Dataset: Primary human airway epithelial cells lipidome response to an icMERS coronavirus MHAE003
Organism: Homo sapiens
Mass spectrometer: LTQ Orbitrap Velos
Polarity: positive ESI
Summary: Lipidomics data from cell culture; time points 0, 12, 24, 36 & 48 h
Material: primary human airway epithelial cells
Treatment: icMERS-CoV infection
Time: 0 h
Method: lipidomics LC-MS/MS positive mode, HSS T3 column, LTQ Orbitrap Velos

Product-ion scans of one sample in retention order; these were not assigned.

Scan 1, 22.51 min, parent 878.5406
106.919 [527]; 106.930 [422]; 133.086 [532]; 184.074 [999]; 184.104 [413]; 258.183 [420]; 260.307 [479]; 267.785 [475]; 482.267 [428]; 543.823 [527]; 638.140 [571]; 656.145 [374]; 677.362 [473]; 820.823 [388]

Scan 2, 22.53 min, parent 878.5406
323.274 [45]; 439.426 [54]; 441.283 [50]; 461.245 [42]; 514.445 [52]; 561.507 [59]; 679.268 [61]; 690.689 [66]; 695.605 [62]; 737.651 [43]; 766.864 [43]; 788.247 [62]; 791.663 [131]; 792.914 [49]; 814.939 [52]; 815.593 [64]; 817.627 [55]; 843.212 [49]; 848.635 [77]; 860.592 [436]; 861.675 [999]; 862.412 [45]

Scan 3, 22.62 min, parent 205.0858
104.114 [48]; 119.046 [20]; 133.950 [72]; 137.153 [134]; 145.046 [185]; 147.170 [73]; 148.088 [62]; 149.164 [999]; 163.153 [500]; 164.149 [115]

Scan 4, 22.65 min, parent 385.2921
149.136 [49]; 217.086 [83]; 241.184 [84]; 255.295 [59]; 259.192 [88]; 263.280 [56]; 271.220 [57]; 273.232 [53]; 297.308 [46]; 301.282 [56]; 325.367 [86]; 327.342 [48]; 329.232 [208]; 337.401 [47]; 338.354 [47]; 339.375 [98]; 343.318 [57]; 349.366 [143]; 350.413 [53]; 366.412 [128]; 367.347 [999]; 368.277 [260]

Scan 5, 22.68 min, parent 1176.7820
99.044 [65]; 111.044 [21]; 133.086 [106]; 155.070 [25]; 171.138 [480]; 227.200 [539]; 309.279 [999]; 353.306 [25]; 1162.762 [27]

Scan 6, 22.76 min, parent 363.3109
99.109 [52]; 115.039 [67]; 119.017 [48]; 123.136 [51]; 131.009 [261]; 133.059 [115]; 149.061 [496]; 167.072 [420]; 195.114 [56]; 197.160 [57]; 233.120 [69]; 247.138 [101]; 253.221 [232]; 265.153 [55]; 271.283 [395]; 279.205 [46]; 289.297 [133]; 307.273 [59]; 315.279 [69]; 327.403 [126]; 345.327 [999]; 346.185 [48]

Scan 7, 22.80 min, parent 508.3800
104.093 [999]; 184.063 [87]; 199.089 [43]; 240.150 [80]; 283.219 [41]; 367.331 [421]; 396.330 [213]; 406.333 [322]; 421.351 [334]; 423.369 [46]; 435.368 [43]; 445.439 [101]; 448.457 [88]; 449.430 [55]; 450.515 [79]; 452.413 [39]; 463.496 [131]; 472.516 [47]; 476.551 [112]; 489.553 [91]; 490.468 [750]; 491.396 [725]

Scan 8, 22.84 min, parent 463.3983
140.107 [33]; 197.151 [102]; 279.230 [15]; 309.276 [197]; 351.274 [511]; 391.354 [23]; 405.333 [26]; 419.249 [16]; 420.255 [28]; 463.401 [999]

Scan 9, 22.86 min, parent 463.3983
197.138 [27]; 309.305 [229]; 351.301 [999]; 352.141 [28]; 391.479 [42]; 401.379 [22]; 402.287 [40]; 405.438 [54]; 418.405 [54]; 419.437 [33]; 420.393 [48]; 445.422 [139]; 446.228 [62]

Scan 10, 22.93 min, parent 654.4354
285.197 [219]; 309.281 [77]; 341.281 [999]; 553.391 [479]; 569.563 [20]; 578.540 [22]; 591.633 [32]; 594.665 [34]; 596.561 [43]; 609.469 [561]; 619.573 [21]; 635.579 [22]; 636.508 [97]; 637.517 [37]; 645.443 [20]

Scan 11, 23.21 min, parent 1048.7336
309.290 [618]; 335.330 [43]; 353.345 [90]; 397.414 [22]; 441.347 [75]; 485.325 [34]; 529.488 [22]; 617.500 [20]; 723.578 [41]; 987.883 [30]; 1031.808 [999]; 1032.491 [30]

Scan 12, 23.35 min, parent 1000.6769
309.308 [564]; 353.323 [29]; 441.380 [24]; 569.444 [24]; 613.510 [22]; 675.489 [31]; 939.740 [28]; 983.113 [100]; 983.782 [999]; 984.412 [34]

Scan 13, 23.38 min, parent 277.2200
69.081 [49]; 111.142 [149]; 135.081 [69]; 146.175 [22]; 149.125 [73]; 151.050 [61]; 163.130 [172]; 165.180 [47]; 175.136 [999]; 175.828 [70]; 177.216 [24]; 191.180 [32]; 203.221 [27]; 217.211 [20]; 219.225 [21]; 221.208 [26]; 259.288 [290]

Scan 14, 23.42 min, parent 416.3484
123.110 [31]; 149.100 [32]; 151.128 [28]; 163.148 [33]; 177.200 [33]; 191.191 [54]; 321.365 [27]; 335.375 [72]; 342.314 [54]; 353.357 [148]; 356.357 [73]; 357.341 [40]; 360.380 [57]; 361.292 [65]; 362.380 [28]; 370.422 [55]; 371.391 [116]; 380.325 [103]; 381.420 [86]; 397.479 [298]; 398.394 [999]; 399.339 [544]

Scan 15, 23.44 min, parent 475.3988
209.154 [45]; 321.363 [261]; 363.322 [999]; 364.360 [61]; 403.432 [124]; 419.273 [173]; 457.454 [49]; 460.448 [213]

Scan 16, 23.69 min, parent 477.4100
209.141 [38]; 210.132 [25]; 321.286 [126]; 322.282 [282]; 323.291 [36]; 363.324 [354]; 364.313 [999]; 365.296 [224]; 403.380 [26]; 404.383 [112]; 405.365 [32]; 419.327 [20]; 459.408 [52]; 460.439 [27]; 461.438 [338]; 462.419 [78]; 477.414 [222]

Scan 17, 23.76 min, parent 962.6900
90.063 [22]; 95.086 [44]; 109.101 [26]; 133.086 [146]; 134.089 [27]; 309.279 [999]; 310.282 [898]; 311.285 [305]

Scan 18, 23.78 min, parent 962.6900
309.269 [348]; 310.251 [311]; 311.259 [115]; 353.288 [46]; 354.342 [42]; 441.396 [31]; 442.420 [34]; 901.861 [24]; 944.718 [405]; 945.772 [999]

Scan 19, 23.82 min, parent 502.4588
140.148 [69]; 251.231 [33]; 363.383 [425]; 364.102 [25]; 389.411 [74]; 390.416 [999]; 391.263 [47]

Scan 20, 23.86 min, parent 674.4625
100.110 [52]; 116.006 [52]; 120.160 [64]; 133.085 [65]; 134.899 [71]; 152.151 [50]; 184.073 [999]; 207.996 [72]; 254.143 [56]; 267.122 [155]; 278.021 [60]; 323.186 [116]; 399.142 [61]; 402.144 [56]; 414.924 [52]; 414.973 [69]; 519.270 [55]; 639.759 [59]; 658.537 [67]

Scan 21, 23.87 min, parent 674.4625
184.057 [25]; 527.289 [68]; 544.431 [42]; 545.381 [675]; 554.315 [31]; 561.517 [36]; 562.555 [29]; 576.460 [21]; 583.420 [113]; 589.389 [31]; 600.152 [49]; 601.357 [999]; 602.430 [44]; 614.746 [24]; 616.590 [56]; 629.553 [22]; 639.533 [261]; 642.623 [25]; 655.657 [28]; 656.826 [292]; 657.545 [549]; 665.435 [47]

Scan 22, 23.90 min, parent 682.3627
393.087 [38]; 525.181 [172]; 581.243 [999]; 637.305 [546]

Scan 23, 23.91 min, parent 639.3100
337.024 [24]; 338.027 [26]; 393.086 [44]; 394.089 [70]; 395.092 [61]; 471.124 [30]; 526.183 [135]; 527.186 [317]; 582.246 [219]; 583.249 [999]; 639.312 [162]

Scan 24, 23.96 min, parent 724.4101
546.434 [115]; 612.491 [120]; 625.724 [593]; 626.708 [477]; 634.732 [104]; 637.578 [428]; 647.511 [194]; 653.677 [162]; 656.694 [142]; 662.924 [101]; 663.584 [170]; 665.807 [306]; 670.546 [131]; 681.805 [152]; 688.632 [245]; 689.673 [139]; 690.924 [308]; 692.678 [221]; 697.613 [110]; 705.807 [243]; 706.675 [999]; 707.616 [582]

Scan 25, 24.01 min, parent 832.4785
195.049 [147]; 196.164 [558]; 281.128 [145]; 355.148 [696]; 647.653 [289]; 659.383 [387]; 673.354 [109]; 712.557 [110]; 720.684 [170]; 738.801 [127]; 745.672 [999]; 747.413 [249]; 769.618 [130]; 772.439 [178]; 773.656 [114]; 774.602 [125]; 791.624 [251]; 792.291 [174]; 796.608 [233]; 797.601 [195]; 814.681 [753]; 815.823 [241]

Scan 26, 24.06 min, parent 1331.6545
255.293 [151]; 285.338 [481]; 346.839 [545]; 524.450 [131]; 581.215 [134]; 594.610 [292]; 610.201 [269]; 662.573 [657]; 695.649 [386]; 751.121 [539]; 916.640 [279]; 1059.543 [245]; 1143.186 [483]; 1198.921 [999]; 1246.922 [288]; 1268.915 [721]; 1284.161 [626]

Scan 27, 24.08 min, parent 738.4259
283.253 [999]; 284.232 [332]; 553.451 [77]; 576.576 [100]; 597.633 [117]; 625.535 [102]; 637.333 [234]; 638.578 [229]; 639.483 [659]; 651.490 [75]; 653.468 [84]; 675.710 [229]; 677.612 [94]; 678.505 [197]; 679.554 [160]; 680.651 [134]; 693.688 [353]; 697.301 [114]; 702.964 [72]; 720.566 [219]; 721.581 [392]; 726.998 [134]

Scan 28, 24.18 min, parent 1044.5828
287.151 [38]; 309.363 [250]; 359.315 [54]; 407.273 [41]; 457.531 [48]; 609.634 [50]; 660.495 [46]; 715.624 [31]; 719.752 [31]; 837.613 [36]; 838.452 [44]; 875.767 [52]; 915.689 [41]; 977.476 [83]; 988.101 [46]; 995.600 [57]; 999.832 [35]; 1009.847 [180]; 1011.268 [42]; 1026.760 [106]; 1027.752 [999]; 1029.896 [38]

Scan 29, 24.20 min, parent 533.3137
377.393 [50]; 391.471 [201]; 392.403 [999]; 393.381 [50]; 419.420 [27]; 420.414 [287]; 421.454 [92]; 473.503 [26]; 475.432 [40]; 488.548 [23]; 501.434 [22]; 514.626 [69]; 515.500 [338]; 516.516 [27]; 524.860 [68]

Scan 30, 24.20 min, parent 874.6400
90.063 [37]; 95.086 [21]; 133.086 [218]; 134.089 [58]; 177.112 [38]; 309.279 [999]; 310.282 [979]; 311.285 [413]

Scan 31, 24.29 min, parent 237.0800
116.968 [508]; 134.978 [82]; 152.989 [21]; 195.036 [999]; 237.083 [131]

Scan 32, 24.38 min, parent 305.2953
135.145 [76]; 149.177 [158]; 165.207 [101]; 175.171 [50]; 177.222 [72]; 189.227 [38]; 193.201 [53]; 203.243 [83]; 205.026 [80]; 207.085 [58]; 215.201 [30]; 221.276 [185]; 233.262 [62]; 235.293 [54]; 245.230 [56]; 247.261 [107]; 248.239 [60]; 249.231 [125]; 260.129 [52]; 269.335 [128]; 270.138 [29]; 287.299 [999]

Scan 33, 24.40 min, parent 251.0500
117.131 [74]; 123.082 [96]; 124.084 [95]; 138.068 [80]; 139.174 [81]; 149.099 [62]; 151.133 [93]; 153.139 [98]; 154.086 [970]; 163.183 [67]; 175.107 [58]; 177.220 [51]; 178.217 [66]; 179.089 [154]; 180.065 [92]; 191.234 [169]; 193.155 [251]; 194.138 [267]; 215.172 [91]; 223.156 [62]; 233.216 [999]; 234.219 [190]

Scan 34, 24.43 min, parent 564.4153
424.378 [21]; 480.462 [999]; 481.457 [29]; 508.445 [421]; 546.485 [45]; 547.416 [21]

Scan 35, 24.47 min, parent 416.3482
191.238 [47]; 257.318 [44]; 285.252 [42]; 297.352 [149]; 303.323 [37]; 321.349 [36]; 323.189 [40]; 328.145 [46]; 335.242 [71]; 346.382 [34]; 353.399 [149]; 356.374 [126]; 357.277 [63]; 358.304 [36]; 359.229 [49]; 360.267 [71]; 379.450 [37]; 380.423 [151]; 381.328 [95]; 397.459 [245]; 398.391 [999]; 399.338 [789]

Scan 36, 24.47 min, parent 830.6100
90.063 [30]; 95.086 [37]; 97.101 [21]; 109.101 [23]; 133.086 [134]; 134.089 [35]; 283.263 [24]; 309.279 [999]; 310.282 [970]; 311.285 [503]

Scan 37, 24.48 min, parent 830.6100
309.312 [247]; 310.304 [238]; 311.282 [122]; 353.331 [21]; 443.392 [21]; 769.755 [21]; 813.668 [999]

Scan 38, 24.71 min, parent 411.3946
99.129 [292]; 123.132 [44]; 155.112 [210]; 217.052 [105]; 225.126 [50]; 253.311 [50]; 281.279 [45]; 293.344 [76]; 299.241 [62]; 309.325 [71]; 337.380 [70]; 351.359 [128]; 353.409 [69]; 355.274 [244]; 365.425 [142]; 366.451 [56]; 369.388 [88]; 375.429 [103]; 379.341 [163]; 392.294 [97]; 393.384 [999]; 394.351 [328]

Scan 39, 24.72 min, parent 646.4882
422.335 [36]; 475.474 [132]; 492.443 [84]; 534.427 [999]; 535.079 [37]; 541.528 [117]; 574.512 [35]; 599.572 [230]; 628.430 [32]; 631.552 [214]

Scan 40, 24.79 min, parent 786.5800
90.063 [35]; 125.000 [24]; 133.086 [197]; 134.089 [51]; 177.112 [35]; 184.073 [999]; 283.263 [43]; 309.279 [877]; 310.282 [946]; 311.285 [457]

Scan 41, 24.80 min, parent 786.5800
184.070 [46]; 309.303 [252]; 310.309 [261]; 311.325 [119]; 354.306 [20]; 442.452 [22]; 767.691 [26]; 768.691 [301]; 769.666 [999]

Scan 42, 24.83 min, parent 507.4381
283.216 [287]; 395.381 [999]; 396.014 [48]; 447.507 [38]; 448.366 [68]; 489.444 [59]; 490.429 [21]

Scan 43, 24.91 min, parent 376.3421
83.017 [185]; 95.124 [73]; 109.077 [41]; 113.015 [348]; 123.024 [38]; 127.053 [35]; 130.986 [999]; 139.137 [28]; 149.131 [36]; 163.209 [23]; 167.213 [25]; 177.211 [33]; 191.206 [44]; 254.304 [29]; 255.239 [25]; 293.243 [54]; 302.328 [61]; 320.359 [28]; 331.279 [136]; 348.403 [23]; 358.377 [189]; 359.367 [50]

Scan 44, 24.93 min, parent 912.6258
199.218 [30]; 227.176 [769]; 287.177 [26]; 303.283 [26]; 309.376 [435]; 310.301 [58]; 311.336 [27]; 393.213 [32]; 431.475 [28]; 487.477 [36]; 538.184 [306]; 539.260 [39]; 701.959 [26]; 825.743 [68]; 827.287 [57]; 828.540 [54]; 854.588 [42]; 880.940 [35]; 894.267 [48]; 895.135 [195]; 895.777 [999]; 896.693 [45]

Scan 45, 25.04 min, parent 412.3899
231.193 [52]; 255.218 [103]; 265.231 [55]; 269.283 [78]; 273.157 [126]; 283.237 [50]; 287.225 [123]; 291.277 [92]; 301.139 [120]; 313.231 [118]; 329.393 [59]; 350.367 [499]; 353.287 [134]; 355.395 [117]; 357.357 [278]; 367.373 [403]; 368.455 [90]; 377.370 [144]; 378.452 [51]; 381.350 [94]; 395.348 [999]; 396.384 [256]

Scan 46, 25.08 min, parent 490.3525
347.215 [219]; 378.427 [43]; 417.356 [30]; 430.319 [20]; 434.304 [29]; 445.448 [44]; 472.507 [226]; 473.413 [999]; 474.361 [23]

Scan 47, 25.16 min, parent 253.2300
113.055 [33]; 138.127 [345]; 139.138 [221]; 140.164 [99]; 154.145 [145]; 155.196 [31]; 167.191 [20]; 180.163 [316]; 181.188 [506]; 181.969 [44]; 194.190 [34]; 195.120 [208]; 196.212 [717]; 197.181 [38]; 207.154 [25]; 211.132 [90]; 235.249 [999]; 236.242 [438]

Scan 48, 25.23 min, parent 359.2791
135.068 [226]; 137.089 [73]; 158.175 [213]; 159.187 [134]; 205.255 [74]; 217.236 [94]; 233.206 [159]; 237.272 [83]; 247.172 [172]; 257.301 [134]; 261.279 [80]; 273.291 [72]; 275.249 [120]; 287.317 [72]; 299.330 [85]; 301.327 [115]; 303.274 [208]; 323.369 [90]; 325.384 [96]; 340.421 [189]; 341.363 [999]; 342.336 [125]

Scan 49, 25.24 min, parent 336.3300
142.065 [24]; 184.236 [46]; 193.240 [22]; 198.238 [34]; 210.238 [24]; 212.237 [25]; 224.280 [32]; 235.276 [25]; 240.302 [29]; 252.258 [48]; 254.301 [29]; 266.320 [29]; 280.327 [32]; 301.304 [355]; 318.294 [112]; 319.322 [999]; 319.942 [60]

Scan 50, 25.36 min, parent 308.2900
97.048 [177]; 111.118 [160]; 124.067 [69]; 125.128 [103]; 138.150 [91]; 152.159 [76]; 164.080 [116]; 166.190 [112]; 178.111 [162]; 192.235 [124]; 194.154 [212]; 206.176 [227]; 208.212 [119]; 210.204 [48]; 220.188 [313]; 224.187 [55]; 234.205 [263]; 236.287 [98]; 248.270 [75]; 251.260 [72]; 290.245 [999]; 291.195 [116]

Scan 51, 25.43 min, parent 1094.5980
325.277 [26]; 341.261 [160]; 493.372 [366]; 569.487 [20]; 625.521 [465]; 777.521 [999]; 853.519 [25]; 909.630 [499]; 993.831 [23]; 1009.851 [24]; 1033.865 [23]; 1076.858 [22]

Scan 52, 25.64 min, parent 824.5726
171.130 [205]; 199.113 [29]; 227.206 [999]; 227.946 [29]; 309.280 [29]; 431.264 [33]; 487.411 [39]; 531.407 [28]; 806.765 [38]; 807.677 [370]

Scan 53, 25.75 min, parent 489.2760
359.189 [67]; 415.269 [146]; 433.274 [999]; 433.981 [48]; 471.383 [277]

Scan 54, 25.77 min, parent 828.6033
171.106 [169]; 215.177 [28]; 227.163 [999]; 227.763 [78]; 271.212 [38]; 303.285 [44]; 359.271 [50]; 741.663 [28]; 810.647 [38]; 811.677 [163]

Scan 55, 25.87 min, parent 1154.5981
647.549 [68]; 770.907 [161]; 820.625 [65]; 821.465 [67]; 834.439 [77]; 847.739 [76]; 870.619 [154]; 871.672 [70]; 899.678 [59]; 970.164 [59]; 971.570 [83]; 993.141 [66]; 1000.985 [95]; 1027.722 [58]; 1040.130 [66]; 1050.990 [107]; 1067.846 [224]; 1069.889 [222]; 1106.076 [87]; 1119.993 [90]; 1124.479 [61]; 1137.560 [999]

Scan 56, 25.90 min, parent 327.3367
97.101 [538]; 98.984 [999]; 99.007 [364]; 109.101 [663]; 123.117 [706]; 215.141 [762]; 243.174 [660]; 245.138 [315]; 309.297 [411]

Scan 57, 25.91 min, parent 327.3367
95.044 [31]; 124.986 [38]; 155.126 [47]; 165.189 [51]; 185.192 [40]; 215.086 [130]; 217.269 [35]; 221.183 [57]; 225.196 [53]; 229.227 [30]; 239.257 [59]; 243.307 [76]; 250.991 [220]; 267.293 [358]; 271.290 [72]; 282.304 [101]; 283.293 [60]; 285.314 [149]; 291.158 [88]; 295.251 [38]; 309.333 [999]; 310.358 [147]

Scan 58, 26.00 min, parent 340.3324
125.058 [21]; 166.033 [27]; 167.097 [24]; 193.207 [22]; 226.179 [22]; 242.187 [30]; 252.189 [21]; 267.260 [117]; 268.293 [31]; 276.313 [66]; 280.296 [237]; 281.302 [60]; 282.234 [28]; 284.260 [27]; 293.340 [34]; 298.335 [72]; 304.361 [125]; 305.257 [31]; 312.322 [157]; 313.209 [23]; 322.357 [999]; 323.313 [177]

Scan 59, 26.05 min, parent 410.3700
123.096 [32]; 151.128 [27]; 169.204 [63]; 170.213 [49]; 217.046 [192]; 266.300 [32]; 297.268 [33]; 308.320 [32]; 312.386 [30]; 336.265 [56]; 337.385 [36]; 351.362 [43]; 352.368 [86]; 365.382 [112]; 374.385 [78]; 375.419 [48]; 378.370 [90]; 382.373 [40]; 392.422 [999]; 393.312 [298]; 394.158 [27]; 395.453 [91]

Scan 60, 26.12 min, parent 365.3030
97.028 [147]; 109.141 [55]; 123.069 [76]; 137.037 [43]; 151.072 [44]; 165.150 [70]; 195.206 [39]; 207.243 [53]; 239.296 [39]; 243.160 [52]; 253.264 [77]; 281.233 [41]; 291.234 [51]; 295.201 [49]; 305.243 [60]; 307.287 [169]; 309.294 [82]; 323.281 [37]; 329.353 [152]; 333.402 [50]; 347.322 [999]; 348.349 [143]

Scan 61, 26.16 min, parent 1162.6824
106.923 [143]; 109.005 [131]; 156.953 [153]; 199.169 [896]; 200.173 [316]; 210.044 [137]; 227.200 [999]; 228.204 [551]; 380.827 [148]; 438.467 [136]; 504.073 [128]; 524.624 [129]; 537.247 [122]; 598.418 [144]; 766.085 [154]; 1037.213 [143]

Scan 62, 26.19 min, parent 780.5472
171.103 [347]; 199.140 [38]; 227.174 [999]; 431.311 [38]; 487.393 [45]; 531.467 [21]; 597.633 [31]; 721.638 [100]; 762.797 [62]; 763.627 [456]

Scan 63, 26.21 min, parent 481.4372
123.116 [32]; 285.310 [36]; 309.383 [37]; 337.258 [31]; 363.373 [34]; 383.358 [41]; 393.355 [48]; 405.426 [29]; 407.481 [75]; 418.429 [44]; 421.445 [159]; 423.422 [72]; 425.403 [82]; 435.411 [50]; 436.391 [60]; 437.378 [42]; 438.709 [28]; 445.351 [153]; 449.441 [122]; 462.451 [86]; 463.465 [999]; 464.386 [163]
